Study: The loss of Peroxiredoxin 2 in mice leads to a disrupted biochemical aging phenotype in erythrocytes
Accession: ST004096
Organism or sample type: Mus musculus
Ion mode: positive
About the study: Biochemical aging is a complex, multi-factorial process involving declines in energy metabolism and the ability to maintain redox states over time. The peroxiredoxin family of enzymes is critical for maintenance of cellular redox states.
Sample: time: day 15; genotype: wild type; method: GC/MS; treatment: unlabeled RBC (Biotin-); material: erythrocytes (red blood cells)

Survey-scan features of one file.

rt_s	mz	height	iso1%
994	324.4	6.7e4	-
994	220.7	6.6e4	-
994	266.6	6.6e4	-
995	430.7	7.1e4	-
995	135.1	1.1e5	-
995	149.1	1.2e5	20
996	268.1	9.0e4	-
996	95.3	6.6e4	-
996	132.3	8.0e4	-
996	119.1	1.2e5	-
996	400.7	9.6e4	-
996	78.1	6.2e4	-
997	340.3	1.0e5	-
997	399.1	6.7e4	-
997	401.1	7.3e4	-
997	81.1	7.1e4	-
997	268.1	7.0e4	-
997	210.0	7.0e4	-
998	343.1	1.2e5	29
998	431.2	9.6e4	30
998	414.9	8.5e4	39
998	219.2	7.5e4	-
998	71.8	8.9e4	-
998	149.0	8.5e4	-
998	284.2	6.5e4	-
998	203.7	6.2e4	-
998	205.2	1.5e5	-
998	220.7	8.1e4	-
998	195.1	7.9e4	-
999	280.2	1.4e5	-
999	430.2	8.2e4	-
999	295.1	6.5e4	-
999	251.1	7.7e4	-
999	179.1	6.9e4	-
999	283.9	6.4e4	-
999	118.7	6.1e4	-
1000	133.1	2.1e5	-
1000	204.7	1.3e5	-
1000	77.1	8.6e4	-
1000	356.2	6.8e4	-
1000	189.1	6.7e4	-
1000	117.1	6.2e4	-
1000	204.2	1.1e5	-
1000	197.2	8.3e4	-
1000	195.1	8.2e4	-
1000	97.1	7.6e4	-
1000	239.2	7.1e4	-
1000	59.1	9.3e4	-
1000	279.4	8.0e4	-
1000	71.6	7.4e4	-
1000	118.9	9.1e4	-
1000	355.1	1.5e5	-
1001	72.4	2.8e5	-
1001	190.6	1.0e5	-
1001	146.2	9.5e4	-
1001	176.3	7.2e4	-
1001	57.2	6.3e4	-
1001	145.6	6.2e4	-
1001	96.8	7.1e4	-
1001	269.1	9.0e4	-
1002	72.0	1.0e5	-
1002	324.8	1.2e5	-
1002	295.1	6.8e4	-
1002	326.2	8.2e4	-
1002	194.2	7.1e4	-
1002	55.1	6.5e4	-
1003	326.0	9.0e4	-
1004	325.1	1.9e5	-
1004	284.2	6.4e4	-
1004	430.2	7.0e4	-
1004	205.6	1.6e5	-
1004	266.2	7.8e4	-
1004	192.1	1.3e5	-
1004	177.2	8.3e4	-
1004	103.0	6.1e4	-
1004	340.6	2.1e5	-
1005	328.0	6.4e4	-
1005	399.0	6.1e4	43
1005	267.1	1.6e5	-
1005	279.5	7.4e4	-
1005	248.8	6.6e4	-
1006	148.1	1.3e5	-
1006	326.0	8.3e4	-
1006	117.0	7.8e4	-
1006	503.2	6.2e4	-
1006	239.0	6.3e4	-
1007	119.0	9.7e4	-
1007	204.3	8.2e4	-
1007	249.1	9.8e4	-
1007	58.8	7.9e4	-
1007	401.0	1.1e5	39
1008	431.2	8.4e4	-
1008	146.1	8.1e4	-
1008	189.9	7.5e4	-
1008	77.1	6.1e4	-
1008	131.4	7.3e4	-
1008	97.0	1.1e5	-
1008	190.2	9.6e4	-
1008	415.0	9.4e4	-
1008	339.7	7.2e4	-
